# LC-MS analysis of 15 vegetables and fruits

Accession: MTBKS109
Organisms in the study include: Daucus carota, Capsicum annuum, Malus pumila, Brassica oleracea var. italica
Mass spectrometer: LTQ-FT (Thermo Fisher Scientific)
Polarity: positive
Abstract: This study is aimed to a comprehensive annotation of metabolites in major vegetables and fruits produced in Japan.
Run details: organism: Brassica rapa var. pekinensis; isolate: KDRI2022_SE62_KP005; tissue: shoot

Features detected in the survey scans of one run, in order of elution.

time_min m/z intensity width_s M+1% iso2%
82.18 497.307 7.0e3 23 - -
82.18 846.067 6.6e3 32 - -
82.18 661.273 5.6e3 32 - -
82.18 841.126 5.5e3 32 - -
82.24 1039.671 4.4e4 19 58 -
82.24 558.295 3.5e4 27 28 -
82.24 675.747 2.3e4 98 - -
82.24 542.321 1.6e4 36 - -
82.24 278.248 6.4e3 39 - -
82.24 502.234 5.5e3 35 - -
82.31 583.414 4.1e4 20 53 -
82.31 751.766 6.7e3 44 - -
82.31 520.258 5.5e3 27 - -
82.36 613.848 1.0e4 31 - -
82.43 313.273 6.3e3 20 - -
82.43 207.159 4.9e3 137 - -
82.51 287.221 4.6e3 67 - -
82.65 415.227 9.7e3 99 - -
82.70 409.342 1.4e4 22 - -
82.70 382.245 5.9e3 83 - -
82.76 377.290 9.1e3 357 - -
82.81 383.257 5.4e3 40 - -
82.81 399.250 4.7e3 22 - -
82.87 366.369 4.7e3 31 - -
82.96 512.272 7.5e3 90 - -
82.96 394.298 7.2e3 108 - -
83.03 494.323 1.2e4 32 - -
83.03 295.226 9.7e3 44 - -
83.03 572.338 8.4e3 21 - -
83.16 684.201 6.8e3 150 - -
83.16 299.239 5.7e3 116 - -
83.16 383.261 5.0e3 19 - -
83.22 698.433 1.5e4 33 - -
83.22 293.211 9.7e3 46 - -
83.22 703.381 8.8e3 19 - -
83.27 409.341 1.3e4 28 - -
83.27 351.252 7.9e3 23 - -
83.27 643.589 6.0e3 73 - -
83.27 841.112 5.0e3 37 - -
83.27 447.221 4.6e3 35 - -
83.34 422.230 1.3e4 34 - -
83.41 387.193 8.3e3 37 - -
83.48 307.226 2.0e4 42 21 -
83.48 809.402 1.1e4 27 - -
83.48 908.506 1.0e4 19 - -
83.48 967.406 7.8e3 37 - -
83.57 376.287 2.8e4 373 - -
83.57 381.243 2.1e4 348 - -
83.65 429.207 6.1e3 97 - -
83.65 653.534 5.0e3 75 - -
83.73 398.220 7.9e3 108 - -
83.73 285.224 6.1e3 203 - -
83.81 354.931 5.2e3 87 - -
83.90 558.295 5.9e4 26 27 -
83.90 542.322 2.7e4 26 - -
83.90 235.036 1.1e4 31 - -
83.97 1122.352 8.7e3 33 - -
83.97 846.071 8.4e3 118 - -
83.97 313.237 6.5e3 19 - -
83.97 611.950 6.1e3 29 - -
84.04 675.327 7.0e3 114 - -
84.04 239.212 4.8e3 45 - -
84.09 675.748 3.2e4 43 - -
84.09 832.627 2.3e4 29 46 -
84.09 964.821 1.9e4 67 - -
84.09 673.647 6.5e3 38 - -
84.16 750.201 2.5e4 74 - -
84.16 674.481 2.1e4 179 - -
84.16 962.238 1.7e4 93 - -
84.16 613.851 1.7e4 76 - -
84.16 454.392 1.5e4 21 - -
84.16 287.650 1.4e4 26 - -
84.16 492.248 1.4e4 40 - -
84.16 454.193 1.4e4 25 - -
84.16 598.318 1.0e4 20 - -
84.16 204.086 7.2e3 25 - -
84.23 673.218 3.8e4 100 - -
84.23 1360.870 3.7e4 21 60 -
84.23 436.282 3.6e4 26 - -
84.23 812.552 2.3e4 30 - -
84.23 612.644 1.9e4 83 - -
84.23 295.637 1.7e4 18 - -
84.23 615.790 1.3e4 51 - -
84.23 676.595 9.9e3 81 - -
84.23 611.603 8.1e3 41 88 -
84.23 508.337 7.1e3 73 - -
84.28 858.489 1.6e4 35 - -
84.28 473.266 1.3e4 21 - -
84.28 967.407 1.1e4 38 - -
84.28 454.155 1.0e4 23 - -
84.28 945.535 8.7e3 26 - -
84.28 613.692 8.5e3 45 - -
84.28 454.120 7.9e3 23 - -
84.33 894.569 1.9e4 25 - -
84.33 526.159 1.2e4 48 - -
84.39 405.263 3.0e4 26 - -
84.39 458.311 2.2e4 30 33 -
84.48 335.258 5.2e4 40 21 -
84.48 479.240 2.8e4 26 30 -
84.48 463.266 8.6e3 26 - -
84.66 633.242 2.6e4 37 24 -
84.66 617.270 1.6e4 37 - -
84.72 475.297 1.2e4 80 - -
84.72 237.087 8.4e3 517 - -
84.72 522.285 6.8e3 35 - -
84.72 492.307 4.8e3 25 - -
84.78 643.589 8.0e3 34 - -
84.89 346.258 6.0e3 66 - -
84.95 381.243 1.3e4 111 - -
85.01 339.236 5.7e3 52 - -
85.06 339.289 8.4e3 40 - -
85.06 613.690 5.6e3 28 - -
85.06 340.358 5.0e3 41 - -
85.18 663.451 5.4e3 51 - -
85.24 285.224 7.5e3 76 - -
85.24 398.218 4.8e3 39 - -
85.24 325.211 4.7e3 97 - -
85.30 962.233 8.9e3 33 - -
85.34 959.676 9.0e3 34 - -
85.34 685.206 7.0e3 55 - -
85.38 332.280 4.8e3 51 - -
85.50 323.240 1.2e4 90 - -
85.50 667.607 4.9e3 32 - -
85.50 519.331 4.6e3 79 - -
85.57 458.310 1.4e4 30 - -
85.57 748.637 1.1e4 39 - -
85.57 639.555 7.9e3 162 - -
85.57 463.264 6.8e3 32 - -
85.57 265.046 6.5e3 23 - -
85.57 426.289 6.0e3 55 - -
85.57 425.278 5.3e3 42 - -
85.65 405.263 3.6e4 26 24 -
85.65 441.285 1.7e4 30 - -
85.65 489.260 1.2e4 53 29 -
85.65 717.547 1.1e4 19 - -
85.65 387.253 9.4e3 34 - -
85.65 848.496 6.5e3 38 - -
85.65 279.159 6.3e3 38 - -
85.65 406.208 5.5e3 45 - -
85.65 644.595 5.2e3 91 - -
85.73 566.310 2.5e4 34 28 -
85.73 674.479 2.1e4 48 - -
85.73 748.642 1.6e4 38 - -
85.73 393.300 1.3e4 17 - -
85.73 548.301 1.2e4 29 - -
85.73 372.274 1.2e4 52 - -
85.73 582.305 1.0e4 29 - -
85.73 538.315 8.1e3 42 - -
85.73 512.273 6.2e3 103 - -
85.81 373.240 6.7e3 104 - -
85.87 663.454 6.9e3 47 - -
85.93 394.298 1.0e4 106 - -
85.93 392.283 5.8e3 128 - -
85.93 539.320 5.0e3 19 - -
85.98 415.227 1.3e4 117 - -
86.05 412.252 1.0e4 19 - -
86.05 343.226 9.2e3 32 - -
86.13 685.200 6.9e3 109 - -
86.19 408.277 9.3e3 36 - -
86.19 313.238 5.3e3 58 - -
86.30 686.193 7.4e3 54 - -
86.30 512.269 7.1e3 38 - -
86.34 508.339 2.6e4 79 - -
86.34 750.201 1.7e4 80 - -
86.34 613.689 1.1e4 57 - -
86.34 792.594 7.8e3 20 - -
86.34 507.269 7.4e3 23 - -
86.34 315.195 6.6e3 20 - -
86.38 339.289 4.7e4 26 18 -
86.38 480.415 1.4e4 38 - -
86.38 502.292 1.3e4 30 - -
86.38 499.282 1.1e4 26 - -
86.38 839.171 8.4e3 47 - -
86.38 480.157 7.8e3 32 - -
86.38 663.458 6.7e3 50 - -
86.38 563.835 5.8e3 27 - -
86.38 667.605 4.6e3 36 - -
86.42 462.298 2.1e4 26 - -
86.42 502.284 1.8e4 35 28 -
86.42 964.816 1.4e4 36 - -
86.42 838.562 1.0e4 36 - -
86.42 856.570 6.5e3 20 - -
86.48 518.264 2.4e4 39 - -
86.48 997.564 1.3e4 26 51 -
86.48 509.345 8.6e3 69 - -
86.48 562.947 8.6e3 20 - -
86.48 981.597 7.9e3 32 - -
86.48 847.049 7.9e3 32 - -
86.48 480.457 7.3e3 26 - -
86.48 480.524 6.4e3 26 - -
86.48 480.502 5.5e3 29 - -
86.48 480.047 4.9e3 18 - -
86.53 558.281 8.0e3 26 - -
86.58 1074.591 2.1e4 42 55 -
86.58 480.435 1.4e4 32 - -
86.58 967.408 9.8e3 26 - -
86.58 670.718 7.4e3 21 - -
86.68 465.261 1.1e4 22 - -
86.73 546.356 2.0e4 30 - -
86.73 409.295 1.9e4 22 - -
86.78 962.238 1.1e4 91 - -
86.78 343.226 9.2e3 22 - -
86.78 427.304 8.1e3 12 - -
86.78 449.288 7.3e3 16 - -
86.83 335.258 1.3e4 47 - -
86.83 346.284 7.2e3 264 - -
86.83 751.772 5.6e3 58 - -
86.83 346.258 4.8e3 104 - -
86.83 466.265 4.7e3 19 - -
87.03 633.244 1.1e4 127 48 -
87.03 617.269 8.9e3 112 - -
87.03 273.242 7.2e3 35 - -
87.03 392.283 5.9e3 207 - -
87.08 612.314 2.6e4 53 34 -
87.08 255.232 1.7e4 33 - -
87.08 458.310 1.6e4 41 - -
87.08 296.258 6.1e3 29 - -
87.13 424.277 3.5e4 50 15 -
87.13 463.264 1.3e4 41 - -
87.13 839.158 4.9e3 33 - -
87.19 275.200 3.4e4 26 14 -
87.19 423.357 1.1e4 29 - -
87.19 315.192 8.0e3 26 - -
87.24 479.239 2.8e4 45 - -
87.24 325.255 9.0e3 176 - -
87.31 550.314 3.2e4 27 23 -
87.31 664.459 4.9e3 49 - -
87.38 534.320 3.0e4 23 - -
87.38 566.309 1.1e4 34 - -
87.45 735.557 9.2e3 37 - -
87.45 280.263 8.1e3 42 - -
87.52 667.601 5.9e3 52 - -
87.65 619.511 1.9e4 25 57 -
87.65 409.295 1.6e4 21 - -
87.65 307.226 1.3e4 21 - -
87.65 633.488 6.6e3 30 - -
87.65 233.190 6.2e3 18 - -
87.65 1120.602 5.8e3 22 - -
87.65 200.200 5.5e3 25 - -
87.65 1124.108 5.3e3 18 - -
87.70 843.094 1.1e4 134 - -
87.70 241.227 8.7e3 17 - -
87.70 615.790 7.6e3 131 - -
87.70 373.240 7.2e3 98 - -
87.70 644.594 7.2e3 65 - -
87.70 654.535 5.3e3 54 - -
87.75 454.291 6.8e3 74 - -
87.75 846.065 5.9e3 25 - -
87.99 967.416 6.5e3 57 - -
87.99 440.359 5.2e3 34 - -
88.05 468.307 6.2e3 18 - -
88.11 423.330 7.1e3 40 - -
88.11 840.568 5.9e3 24 - -
88.17 375.255 4.7e3 125 - -
88.22 279.232 1.2e4 173 - -
88.22 429.207 6.8e3 360 - -
88.22 352.303 5.4e3 155 - -
88.32 839.168 4.5e3 16 - -
88.38 461.172 9.0e3 14 - -
88.38 512.274 7.2e3 178 - -
88.55 271.189 5.9e3 40 - -
88.62 630.375 1.0e4 27 - -
88.62 752.518 9.9e3 20 - -
88.62 680.480 8.1e3 152 - -
88.62 962.246 7.5e3 54 - -
88.62 1072.309 5.6e3 30 - -
88.76 325.237 2.5e4 27 25 -
88.76 967.418 8.4e3 38 - -
88.82 568.337 6.2e3 38 - -
88.82 409.261 5.3e3 38 - -
88.88 514.197 1.2e4 18 - -
88.88 1073.312 5.5e3 30 - -
88.94 962.240 9.0e3 72 - -
88.94 613.688 7.6e3 91 - -
88.99 297.242 1.9e4 684 - -
88.99 708.489 1.2e4 20 - -
88.99 668.181 5.8e3 30 - -
89.06 847.058 5.5e3 20 - -
89.06 464.284 4.6e3 39 - -
89.19 463.282 7.3e3 104 - -
89.19 267.171 5.8e3 22 - -
89.26 447.217 7.6e3 230 - -
89.32 654.535 5.9e3 130 - -
89.32 325.211 5.1e3 72 - -
89.32 1074.307 4.5e3 24 - -
89.37 664.462 1.7e4 30 - -
89.43 959.675 7.5e3 38 - -
89.43 299.240 6.6e3 295 - -
89.43 355.228 5.0e3 30 - -
89.48 271.227 1.4e4 26 - -
89.53 630.377 9.9e3 30 - -
89.58 425.290 1.6e4 24 - -
89.58 481.256 1.0e4 20 - -
89.58 511.302 5.8e3 71 - -
89.58 460.327 5.3e3 17 - -
89.58 313.237 4.8e3 109 - -
89.58 465.283 4.5e3 25 - -
89.63 506.324 4.1e4 28 27 -
89.69 440.269 5.8e3 72 - -
89.69 454.290 5.3e3 29 - -
89.77 620.435 1.2e4 18 - -
89.77 1072.305 6.6e3 93 - -
89.77 464.287 4.6e3 38 - -
89.84 667.173 5.3e3 33 - -
89.94 283.282 1.1e4 42 - -
89.94 667.606 1.0e4 148 - -
89.94 694.501 5.2e3 67 - -
89.98 839.160 5.6e3 58 - -
89.98 445.117 4.5e3 13 - -
90.03 300.289 3.4e4 55 20 -
90.03 667.182 5.9e3 60 - -
90.03 392.287 5.3e3 31 - -
90.03 394.296 5.0e3 26 - -
90.10 277.216 1.6e4 27 - -
90.10 576.411 1.1e4 20 - -
90.19 295.226 1.6e4 30 - -
90.19 640.558 9.6e3 163 - -
90.19 655.534 5.2e3 18 - -
90.27 296.258 5.9e3 58 - -
90.27 749.422 4.9e3 41 - -
90.39 663.452 1.3e4 228 - -
90.39 504.323 7.4e3 69 - -
90.55 536.300 1.3e4 77 - -
90.55 515.313 1.1e4 58 - -
90.55 1074.308 6.3e3 42 - -
90.55 681.492 6.3e3 37 - -
90.64 518.320 5.4e4 74 - -
90.64 496.221 1.6e4 56 - -
90.64 428.338 4.6e3 69 - -
90.71 612.644 2.3e4 235 - -
90.71 748.641 2.0e4 83 - -
90.71 747.087 2.0e4 127 - -
90.71 1014.663 1.5e4 51 - -
90.71 615.789 1.3e4 114 - -
90.71 497.281 1.2e4 51 - -
90.71 670.707 9.4e3 69 - -
90.71 316.660 6.6e3 31 - -
90.71 496.112 6.0e3 61 85 -
90.71 694.508 5.2e3 59 - -
90.71 496.541 4.7e3 56 - -
90.78 964.822 1.7e4 128 - -
90.78 523.298 1.7e4 37 - -
90.78 496.457 1.5e4 56 - -
90.78 770.959 1.5e4 37 71 -
90.78 967.408 1.4e4 108 - -
90.78 487.297 1.2e4 136 - -
90.78 571.368 1.1e4 68 - -
90.78 751.767 1.1e4 75 - -
90.78 496.175 8.6e3 46 - -
90.78 496.018 5.2e3 37 - -
90.85 1029.628 2.9e4 51 57 -
90.85 843.092 2.4e4 22 - -
90.85 1018.127 2.0e4 31 - -
90.85 519.324 1.5e4 77 - -
90.85 962.239 1.4e4 73 - -
90.85 524.304 1.2e4 41 - -
90.85 847.065 9.5e3 68 - -
90.85 496.567 6.7e3 36 - -
90.85 515.817 6.4e3 41 - -
90.85 478.327 5.2e3 46 - -
90.93 614.737 2.6e4 186 - -
90.93 1013.659 2.5e4 51 - -
90.93 1019.134 2.3e4 32 77 -
90.93 846.061 1.1e4 56 - -
90.93 637.267 8.4e3 56 - -
90.93 204.086 6.0e3 158 - -
91.01 675.747 2.9e4 174 - -
91.01 595.288 2.5e4 169 31 -
91.01 613.855 1.6e4 34 - -
91.01 763.478 8.2e3 41 - -
91.01 496.152 7.2e3 42 - -
91.01 496.086 6.0e3 31 - -
91.01 239.212 5.2e3 45 - -
91.08 535.299 3.3e4 74 - -
91.08 428.337 6.0e3 236 - -
91.16 574.317 3.7e4 71 38 -
91.16 610.565 1.4e4 151 - -
91.24 910.562 1.0e4 43 - -
91.31 300.289 4.4e4 29 - -
91.41 295.227 1.7e4 28 - -
91.41 589.464 1.3e4 22 - -
91.41 277.180 1.3e4 18 - -
91.41 1074.315 8.7e3 32 - -
91.41 1073.295 7.2e3 34 - -
91.49 409.250 6.1e3 32 - -
91.57 1043.700 1.6e4 31 - -
91.57 204.087 5.8e3 132 - -
91.62 613.689 9.9e3 30 - -
91.62 600.327 6.2e3 40 - -
91.69 560.309 2.7e4 50 - -
91.69 372.346 1.7e4 21 - -
91.69 423.275 9.3e3 35 - -
91.76 834.638 7.9e3 37 - -
91.84 664.367 1.9e4 23 - -
91.84 685.296 1.3e4 18 - -
91.84 376.287 1.0e4 28 - -
91.92 967.425 9.8e3 40 - -
91.92 358.276 7.8e3 19 - -
91.92 654.527 6.9e3 50 - -
91.92 751.761 6.6e3 19 - -
